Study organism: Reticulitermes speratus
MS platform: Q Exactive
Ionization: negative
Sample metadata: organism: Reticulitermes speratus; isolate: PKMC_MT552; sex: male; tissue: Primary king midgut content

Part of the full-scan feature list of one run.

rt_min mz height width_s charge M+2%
13.41 386.8414 1.7e5 8 - -
13.41 340.8355 1.6e5 10 - -
13.41 404.8462 1.5e5 10 - -
13.41 326.8298 1.4e5 8 - -
13.41 488.8072 1.2e5 8 - -
13.41 334.8638 1.1e5 8 - -
13.41 618.7644 9.1e4 10 - -
13.41 424.8332 8.6e4 8 - -
13.41 540.8212 8.4e4 17 - -
13.41 308.8643 7.7e4 8 - -
13.41 453.7865 6.3e4 8 - -
13.41 396.8380 6.3e4 13 - -
13.41 492.8200 6.0e4 13 - -
13.41 481.7915 5.5e4 12 - -
13.41 602.7920 5.3e4 15 - -
13.41 476.7752 5.2e4 17 - -
13.41 554.7187 4.9e4 15 - -
14.06 271.0074 7.5e4 1189 - -
14.15 478.2934 6.5e4 15 1 -
14.58 336.8588 8.0e5 10 - -
14.58 482.7890 2.6e5 8 - -
14.58 326.8300 1.6e5 10 - -
14.58 534.8037 1.4e5 10 - -
14.58 386.8413 1.1e5 12 1 -
14.58 488.8072 1.1e5 10 - -
14.58 424.8328 9.3e4 10 - -
14.58 308.8642 8.3e4 10 - -
14.58 498.7838 7.3e4 34 - -
14.58 453.7861 7.0e4 10 - -
14.58 481.7922 6.9e4 8 - -
14.58 476.7765 6.4e4 14 - -
14.58 566.7714 5.1e4 38 - -
14.58 480.7930 5.1e4 10 - -
14.58 550.7780 4.7e4 10 - -
14.85 473.2821 8.1e4 9 1 -
14.88 482.7888 1.8e5 7 1 -
14.88 340.8355 1.6e5 7 - -
14.88 492.8208 5.5e4 17 - -
14.88 308.8645 5.0e4 13 - -
15.16 506.2881 2.8e5 13 1 -
15.16 275.8796 4.6e4 979 - -
15.24 482.7889 1.2e5 7 - -
15.24 481.7921 4.9e4 23 - -
15.62 313.0543 8.2e4 1303 - -
15.96 482.7888 2.2e5 11 - -
15.96 340.8356 1.7e5 11 - -
15.96 534.8035 1.6e5 13 - -
15.96 326.8298 1.3e5 13 - -
15.96 386.8411 1.2e5 13 - -
15.96 484.7889 1.0e5 13 - -
15.96 424.8329 9.1e4 13 - -
15.96 618.7638 7.8e4 16 - -
15.96 334.8795 7.5e4 13 - -
15.96 476.7759 6.7e4 6 - -
15.96 492.8204 6.3e4 13 - -
15.96 566.7710 5.1e4 19 - -
15.96 308.8644 5.0e4 11 - -
15.96 556.7947 4.7e4 36 - -
15.96 396.8377 4.7e4 29 - -
16.03 488.8071 9.6e4 13 - -
16.03 602.7909 4.6e4 13 - -
16.24 328.8278 5.0e4 20 - -
16.33 336.8588 7.9e5 14 - -
16.33 482.7889 2.5e5 8 - -
16.33 404.8464 1.6e5 22 1 -
16.33 334.8639 1.0e5 14 - -
16.33 408.8230 7.7e4 16 - -
16.33 476.7755 7.6e4 12 - -
16.33 453.7865 7.4e4 14 - -
16.33 498.7837 6.8e4 24 - -
16.33 554.7190 6.3e4 17 - -
16.33 350.9114 6.1e4 18 - -
16.33 480.7940 5.2e4 9 - -
16.33 634.7375 4.6e4 16 - -
16.42 342.0518 5.0e4 283 - -
16.49 608.3206 5.2e4 11 - -
16.49 466.1841 4.7e4 11 - -
16.53 681.2961 7.4e5 11 1 8
16.53 285.9087 1.0e5 2761 - -
16.57 698.2864 2.0e5 15 1 -
16.57 671.2676 1.5e5 13 1 38
16.57 795.2736 1.2e5 13 1 -
16.57 767.2428 7.0e4 11 1 -
16.73 489.2774 6.2e4 9 - -
17.12 342.8774 7.8e4 54 - -
17.16 482.7895 1.4e5 7 - -
17.16 326.8299 1.3e5 7 1 -
17.16 340.8357 1.3e5 9 - -
17.16 488.8074 1.2e5 9 - -
17.16 408.8231 8.8e4 7 - -
17.16 386.8412 8.3e4 11 - -
17.16 556.7950 5.1e4 17 - -
17.16 481.7918 4.9e4 12 - -
17.16 308.8644 4.7e4 7 - -
17.42 482.7893 1.1e5 7 - -
17.42 326.8300 8.1e4 9 - -
17.42 450.8440 6.4e4 15 - -
17.42 618.7643 5.6e4 19 - -
17.42 408.8231 5.6e4 17 - -
17.42 476.7758 5.3e4 23 - -
17.42 350.9114 5.0e4 9 - -
17.42 334.8794 4.6e4 7 - -
17.44 534.8040 9.0e4 9 - -
17.44 340.8358 8.0e4 9 - -
17.44 386.8413 7.1e4 9 - -
18.45 482.7892 9.7e4 7 - -
18.62 608.3207 5.1e4 12 - -
18.95 336.8589 6.2e5 8 - -
18.95 482.7889 2.1e5 8 1 35
18.95 466.8160 2.0e5 9 - -
18.95 340.8355 1.4e5 9 - -
18.95 534.8038 1.3e5 9 - -
18.95 326.8301 1.2e5 8 1 39
18.95 488.8078 1.0e5 9 1 -
18.95 334.8640 1.0e5 8 - -
18.95 386.8416 9.9e4 9 - -
18.95 456.8617 9.7e4 1546 - -
18.95 521.7735 8.6e4 11 - -
18.95 498.7836 8.0e4 8 - -
18.95 618.7649 6.7e4 9 - -
18.95 308.8642 6.5e4 8 - -
18.95 408.8231 6.3e4 9 - -
18.95 481.7921 6.0e4 8 - -
18.95 453.7862 5.6e4 9 1 -
18.95 424.8332 5.4e4 9 - -
18.95 634.7385 4.8e4 11 - -
18.95 334.8794 4.6e4 9 - -
19.19 336.8587 6.7e5 10 - -
19.19 341.0488 3.9e5 3372 - -
19.19 482.7887 2.2e5 8 1 -
19.19 404.8461 1.3e5 12 - -
19.19 334.8641 1.2e5 8 - -
19.19 326.8300 1.2e5 8 - -
19.19 386.8413 1.0e5 10 1 -
19.19 408.8228 7.5e4 12 - -
19.19 350.9110 5.8e4 10 - -
19.19 618.7653 5.7e4 12 - -
19.19 481.7921 5.3e4 10 - -
19.19 396.8373 5.0e4 8 - -
19.23 452.3743 6.2e4 12 1 -
19.38 588.3304 6.8e4 10 - -
19.52 466.8162 1.3e5 9 - -
19.52 340.8355 1.0e5 9 - -
19.52 404.8465 1.0e5 11 - -
19.52 386.8412 8.1e4 9 - -
19.52 334.8641 5.8e4 20 - -
19.52 408.8231 5.2e4 11 - -
19.52 498.7836 5.0e4 15 - -
19.75 466.8162 1.2e5 9 - -
19.75 386.8413 6.2e4 9 - -
19.78 482.7892 7.0e4 7 - -
20.09 336.8586 4.9e5 8 - -
20.09 482.7892 1.1e5 10 1 -
20.09 340.8355 1.0e5 8 - -
20.09 326.8300 1.0e5 8 - -
20.09 488.8073 9.7e4 10 - -
20.09 386.8411 9.5e4 8 - -
20.42 532.3405 1.2e5 13 1 -
20.82 322.8865 6.8e4 781 - -
21.17 560.3353 7.4e5 12 1 9
21.17 628.3233 8.8e4 14 1 -
21.28 394.8913 1.1e5 1211 - -
21.44 384.1610 7.6e4 11 1 -
21.60 336.8587 4.0e5 7 - -
21.60 466.8164 1.2e5 7 - -
21.60 482.7891 1.1e5 7 - -
21.60 488.8077 8.4e4 7 - -
21.60 534.8036 8.3e4 7 1 -
21.60 326.8302 8.3e4 7 - -
21.60 340.8358 8.3e4 7 - -
21.60 404.8467 7.8e4 7 - -
21.60 521.7738 6.9e4 7 - -
21.60 386.8416 6.8e4 7 - -
21.60 334.8641 6.4e4 7 - -
21.60 408.8229 5.8e4 7 - -
21.60 450.8442 5.1e4 13 1 -
21.60 453.7855 4.8e4 10 - -
21.60 498.7841 4.6e4 7 - -
21.89 336.8589 4.5e5 7 - -
21.89 466.8160 1.5e5 7 - -
21.89 482.7893 1.4e5 9 - -
21.89 404.8466 1.1e5 7 - -
21.89 340.8353 9.2e4 7 - -
21.89 488.8076 9.1e4 7 - -
21.89 534.8039 8.1e4 7 - -
21.89 342.8775 7.7e4 61 - -
21.89 521.7740 7.1e4 9 - -
21.89 386.8413 7.0e4 7 - -
21.89 326.8301 6.8e4 7 - -
21.89 308.8642 6.6e4 12 - -
21.89 334.8642 6.4e4 9 - -
21.89 334.8795 5.6e4 8 - -
21.89 484.7891 5.0e4 7 - -
21.89 505.8010 4.6e4 50 - -
21.98 548.3352 7.7e4 13 1 -
22.15 336.8588 3.5e5 9 - -
22.15 482.7892 1.1e5 8 1 38
22.15 340.8357 9.9e4 9 - -
22.15 488.8077 8.5e4 11 - -
22.15 386.8415 8.3e4 6 - -
22.15 326.8299 7.7e4 9 - -
22.15 334.8642 7.1e4 9 - -
22.15 556.7948 5.3e4 9 - -
22.18 466.8161 1.3e5 11 1 -
22.18 534.8040 8.1e4 11 - -
22.18 408.8230 5.1e4 11 - -
22.31 929.3584 9.0e5 10 1 18
22.31 946.3480 2.2e5 10 1 18
22.31 919.3294 1.8e5 10 1 43
22.31 1043.3350 7.3e4 10 1 -
22.31 1015.3047 5.3e4 8 - -
22.34 1001.2884 4.7e4 10 1 -
22.56 465.3041 9.0e4 12 1 -
24.17 408.8233 4.8e4 11 - -
24.19 336.8588 5.1e5 10 - -
24.19 472.8342 1.7e5 11 1 -
24.19 482.7889 1.6e5 11 1 -
24.19 466.8162 1.3e5 11 - -
24.19 404.8466 1.2e5 11 1 -
24.19 488.8078 1.2e5 10 - -
24.19 340.8356 1.1e5 10 - -
24.19 534.8039 9.4e4 11 1 -
24.19 386.8415 7.8e4 10 - -
24.19 521.7734 6.7e4 11 - -
24.19 334.8641 6.4e4 13 - -
24.19 566.7723 5.1e4 10 - -
24.19 453.7862 5.0e4 11 - -
24.46 466.8166 5.4e4 10 - -
24.71 736.5007 5.9e4 32 - -
25.31 336.8588 3.3e5 6 - -
25.31 466.8162 1.3e5 6 - -
25.31 340.8355 9.0e4 6 - -
25.31 488.8080 8.8e4 6 - -
25.31 404.8468 7.6e4 7 - -
25.31 386.8413 6.6e4 6 - -
25.31 534.8049 6.0e4 6 1 -
25.31 326.8301 5.1e4 6 - -
25.66 412.1920 6.5e4 14 1 -
25.86 341.1143 7.9e4 2194 - -
26.27 508.4364 1.2e5 11 1 -
26.47 580.3390 8.6e4 11 1 -
26.63 257.9192 5.6e4 877 - -
26.95 529.2685 3.0e5 25 1 12
27.38 288.9366 6.3e4 829 - -
27.55 449.8462 4.6e4 342 - -
27.92 564.3440 1.5e5 11 1 -
27.92 336.8588 5.2e4 7 - -
28.09 348.8595 4.7e4 8 - -
28.09 356.8306 4.5e4 8 - -
28.20 336.8588 6.9e4 6 - -
28.83 310.9314 1.0e5 800 - -
28.92 451.2915 1.8e6 16 1 5
28.92 441.2627 1.1e5 16 1 44
28.92 596.2140 7.9e4 18 1 -
28.95 567.2604 1.9e5 18 1 -
28.95 248.9606 5.6e4 567 - -
29.58 440.8888 5.8e4 492 - -
29.81 352.8537 3.0e5 8 1 -
29.81 469.7805 1.2e5 10 - -
29.81 660.7095 9.7e4 8 - -
29.81 366.9055 8.2e4 8 - -
29.81 436.8153 5.2e4 27 - -
29.81 482.8111 4.9e4 8 - -
29.91 471.8369 4.9e4 556 - -
29.97 615.4869 4.8e4 18 1 -
30.15 387.8757 7.8e4 1500 - -
30.15 336.8589 7.0e4 6 - -
30.64 469.7810 2.5e5 11 - -
30.69 307.8563 1.3e5 17 - -
30.69 336.8591 1.3e5 10 - -
30.69 466.8166 4.8e4 8 - -
30.69 488.8085 4.8e4 8 - -
30.78 465.3071 8.4e4 24 1 -
30.84 833.5188 1.5e5 9 1 -
31.03 883.5345 1.6e5 11 1 16
31.19 859.5342 4.2e5 14 1 18
31.38 675.5087 5.9e4 11 1 -
31.62 659.5132 1.3e5 33 1 9
31.77 790.5241 8.8e4 17 1 -
31.77 826.5605 7.9e4 11 1 -
31.81 768.5187 1.3e5 9 1 13
31.87 383.3531 2.0e5 16 1 -
32.02 847.5348 7.5e4 12 1 -
32.11 747.5659 9.9e4 27 1 18
32.29 738.5082 1.1e5 10 1 11
32.38 632.3933 4.9e4 18 1 -
32.42 776.5448 1.2e5 19 1 12
32.42 790.5243 6.4e4 19 1 -
32.51 835.5346 6.5e4 15 1 21
32.54 643.5184 2.7e5 29 1 -
32.56 688.4922 6.2e4 13 1 -
32.56 673.5290 6.1e4 49 1 -
32.76 493.3385 8.1e4 18 1 -
32.76 929.5368 4.7e4 11 - -
32.80 861.5495 4.7e5 11 1 15
32.80 560.1872 5.4e4 23 1 -
32.83 518.2360 1.1e6 13 1 5
32.83 508.2072 4.8e5 21 1 33
32.83 568.2187 1.9e5 17 1 -
32.83 532.2884 1.5e5 13 1 8
32.83 461.2885 1.3e5 21 1 36
32.83 307.8559 7.7e4 13 - -
32.83 372.9017 7.1e4 830 - -
32.83 516.2410 7.1e4 11 1 -
32.83 478.8532 5.7e4 350 - -
32.83 522.2592 4.8e4 15 - -
32.87 455.8630 5.3e4 753 - -
32.87 462.8797 4.6e4 558 - -
32.91 489.2830 1.8e6 19 1 3
32.91 539.2652 2.1e5 21 1 -
32.91 688.4922 1.7e5 14 1 -
32.91 800.5472 1.6e5 13 1 -
32.91 790.5189 1.3e5 13 1 -
32.91 558.1900 1.3e5 21 1 -
32.91 498.1791 1.2e5 23 1 68
32.91 456.2366 1.2e5 13 1 -
32.91 771.5939 1.1e5 12 1 -
32.91 417.3211 7.6e4 13 1 -
32.91 378.9185 6.1e4 647 - -
32.91 503.3353 5.5e4 21 1 -
32.94 242.9435 2.2e5 1794 - -
33.04 802.5603 2.9e5 32 1 15
33.04 885.5498 1.7e5 11 1 -
33.04 744.5187 6.2e4 9 - -
33.11 746.5789 1.0e5 11 1 -
33.17 861.5495 6.3e5 11 1 16
33.17 790.5600 1.2e5 19 1 15
33.17 929.5367 6.5e4 11 1 -
33.29 397.3685 7.9e4 15 1 -
33.36 770.5341 5.0e5 12 1 14
33.36 786.5286 5.7e4 68 1 -
33.36 838.5211 4.7e4 12 - -
33.39 828.5760 1.2e6 13 1 15
33.39 896.5634 1.4e5 13 1 24
33.39 912.5364 8.4e4 13 1 -
33.39 657.5339 7.8e4 27 1 -
33.39 818.5475 5.1e4 13 1 -
33.39 958.5326 4.7e4 13 1 -
33.42 784.5497 1.1e5 11 1 -
33.56 703.5398 7.1e4 16 1 -
33.62 714.5079 2.4e5 31 1 10
33.69 598.5052 5.8e4 13 1 -
33.74 764.5235 1.2e5 9 1 -
33.74 702.5079 6.6e4 17 1 -
33.84 792.5393 7.0e4 11 1 -
33.90 703.5397 8.5e4 11 1 -
33.90 816.5756 7.3e4 21 1 -
33.93 824.4845 1.6e5 11 1 20
33.93 870.4809 8.3e4 13 1 -
33.93 307.8561 6.5e4 10 - -
33.93 886.4543 5.5e4 11 - -
33.93 892.4720 4.7e4 13 1 -
33.96 740.5234 2.4e6 11 1 12
33.96 808.5108 2.6e5 11 1 13
33.96 876.4975 4.9e4 13 - -
34.12 687.5446 1.5e5 48 1 -
34.28 669.5342 4.6e4 34 1 -
34.32 847.5706 2.1e5 13 1 17
34.39 634.4089 4.8e4 11 - -
34.39 582.5102 4.7e4 10 - -
34.46 728.5235 1.2e5 14 1 12
34.61 411.3842 1.7e5 14 1 -
34.64 863.5656 3.0e5 11 1 18
34.64 775.5971 8.3e4 13 1 13
34.67 804.5759 1.7e6 12 1 12
34.67 872.5635 2.3e5 10 1 11
34.67 581.3727 1.6e5 12 1 14
34.67 888.5366 1.5e5 12 1 18
34.67 794.5471 8.1e4 13 1 34
34.67 934.5334 6.1e4 12 1 -
34.67 956.5244 4.7e4 10 1 -
34.88 716.5236 1.5e5 14 1 15
34.94 582.5097 1.3e5 13 1 -
34.97 830.5910 3.9e6 12 1 14
34.97 898.5783 4.6e5 10 1 16
34.97 914.5521 3.0e5 12 1 21
34.97 820.5623 1.7e5 14 1 34
34.97 671.5494 1.4e5 33 1 15
34.97 960.5484 1.1e5 12 1 -
34.97 982.5394 9.3e4 14 1 -
34.97 847.5805 6.2e4 19 1 -
34.97 966.5658 5.4e4 15 1 -
34.97 1044.5113 5.0e4 9 1 -
34.97 904.5238 5.0e4 9 1 -
34.97 874.6168 4.5e4 10 1 -
35.11 772.5494 1.4e5 12 1 13
35.22 716.5235 8.9e5 13 1 12
35.22 784.5111 8.1e4 14 1 -
35.35 726.5443 7.4e4 12 1 -
35.38 818.5913 3.2e5 12 1 13
35.38 788.5441 1.0e5 42 1 -
35.38 894.6309 7.2e4 10 1 -
35.38 886.5782 5.2e4 8 - -
35.53 742.5383 8.3e6 15 1 13
35.53 810.5260 7.5e5 15 1 15
35.53 826.5001 5.4e5 15 1 18
35.53 872.4963 2.6e5 15 1 19
35.53 840.5069 7.0e4 17 1 -
35.53 805.5346 6.7e4 14 1 -
35.53 842.4640 6.5e4 17 1 -
